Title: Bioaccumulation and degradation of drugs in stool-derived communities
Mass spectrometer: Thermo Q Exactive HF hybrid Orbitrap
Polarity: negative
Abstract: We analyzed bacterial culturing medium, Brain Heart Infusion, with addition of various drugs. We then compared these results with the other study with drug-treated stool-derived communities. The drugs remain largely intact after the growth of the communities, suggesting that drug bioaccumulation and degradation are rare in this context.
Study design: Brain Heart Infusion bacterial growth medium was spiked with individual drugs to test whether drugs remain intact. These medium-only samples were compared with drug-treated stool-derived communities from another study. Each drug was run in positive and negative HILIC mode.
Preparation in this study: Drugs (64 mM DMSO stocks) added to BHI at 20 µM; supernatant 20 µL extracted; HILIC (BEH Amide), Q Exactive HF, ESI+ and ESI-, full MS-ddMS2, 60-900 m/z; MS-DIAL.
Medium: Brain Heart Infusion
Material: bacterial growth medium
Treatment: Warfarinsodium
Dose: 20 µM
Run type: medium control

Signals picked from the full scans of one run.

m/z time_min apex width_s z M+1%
237.088 0.86 2.4e5 3 - -
264.094 0.86 1.6e5 2 - -
114.019 0.87 6.1e5 7 - -
143.045 0.87 1.9e5 7 - -
308.081 0.87 1.3e5 6 - -
134.046 0.88 7.6e5 6 - -
182.045 0.88 6.1e5 9 - -
296.082 0.88 3.9e5 5 - -
253.083 0.88 3.9e5 6 - -
129.019 0.88 3.8e5 6 - -
288.109 0.88 2.9e5 9 - -
135.010 0.88 2.4e5 6 - -
325.044 0.88 1.6e5 5 - -
432.181 0.88 1.6e5 4 - -
89.024 0.88 1.5e6 3 - -
241.083 0.88 1.4e6 5 1 11
468.247 0.88 1.3e6 5 1 22
341.044 0.88 9.0e5 4 - -
538.209 0.88 7.3e5 3 1 27
355.076 0.88 3.7e5 4 - -
199.072 0.88 1.9e5 8 - -
242.175 0.88 1.3e5 4 - -
240.070 0.88 1.3e5 4 - -
567.247 0.88 1.3e5 3 - -
272.104 0.89 1.1e6 6 1 21
241.191 0.89 6.8e5 5 - -
127.039 0.89 3.3e5 4 - -
304.079 0.89 2.9e5 6 - -
168.066 0.89 2.5e5 8 - -
79.956 0.89 2.3e5 5 - -
169.061 0.90 9.6e5 6 - -
306.110 0.90 1.9e5 5 - -
242.093 0.90 1.3e5 5 - -
277.060 0.90 9.2e5 6 - -
318.110 0.90 8.7e5 6 1 19
181.098 0.90 3.8e5 5 - -
142.050 0.90 3.5e5 12 - -
309.109 0.91 1.3e6 5 1 15
286.141 0.91 9.6e5 5 1 14
483.211 0.91 8.6e5 4 - -
514.231 0.91 6.3e5 4 1 30
277.096 0.91 5.6e5 5 - -
197.129 0.91 5.3e5 5 - -
159.029 0.91 4.4e5 11 - -
517.231 0.91 3.4e5 3 - -
204.087 0.91 3.3e5 2 - -
279.057 0.91 3.0e5 6 - -
248.078 0.91 3.0e5 5 - -
169.098 0.91 3.0e5 5 - -
537.166 0.91 2.8e5 4 - -
298.177 0.91 2.7e5 9 - -
181.061 0.91 2.0e5 4 - -
779.293 0.91 1.7e5 3 - -
386.193 0.91 1.7e5 5 - -
133.013 0.91 1.6e5 10 - -
342.047 0.91 1.4e5 4 - -
275.104 0.92 1.4e6 4 - -
482.262 0.92 1.2e6 4 1 25
409.246 0.92 1.1e6 17 - -
505.230 0.92 1.0e6 4 1 31
219.077 0.92 9.7e5 5 - -
263.104 0.92 6.9e5 7 - -
143.034 0.92 6.8e5 5 - -
60.280 0.92 6.1e5 5 - -
60.279 0.92 6.0e5 5 - -
301.084 0.92 3.0e5 4 - -
273.093 0.92 3.0e5 3 - -
477.246 0.92 2.8e5 4 - -
502.231 0.92 2.8e5 4 - -
172.007 0.92 2.4e5 3 - -
169.014 0.92 2.3e5 3 - -
85.029 0.92 2.1e5 3 - -
223.109 0.92 2.0e5 4 - -
257.005 0.92 1.6e5 3 - -
168.030 0.92 1.6e5 3 - -
279.093 0.92 1.6e5 3 - -
265.096 0.92 1.3e5 4 - -
478.219 0.92 1.2e5 3 - -
158.045 0.93 1.2e6 8 - -
331.115 0.93 1.0e6 3 - -
202.072 0.93 1.0e6 6 - -
271.095 0.93 9.2e5 3 - -
190.076 0.93 9.1e5 3 - -
287.125 0.93 8.0e5 5 - -
385.071 0.93 6.2e5 3 - -
80.964 0.93 6.0e5 5 - -
140.035 0.93 5.5e5 4 - -
242.117 0.93 5.4e5 5 - -
390.180 0.93 5.2e5 10 - -
247.099 0.93 5.0e5 3 - -
152.986 0.93 4.5e5 6 - -
79.956 0.93 4.3e5 5 - -
171.946 0.93 4.1e5 5 - -
386.157 0.93 3.0e5 5 - -
269.114 0.93 2.8e5 8 - -
181.017 0.93 2.8e5 3 - -
392.177 0.93 2.5e5 3 - -
213.124 0.93 2.4e5 4 - -
206.012 0.93 2.2e5 3 - -
386.114 0.93 2.2e5 3 - -
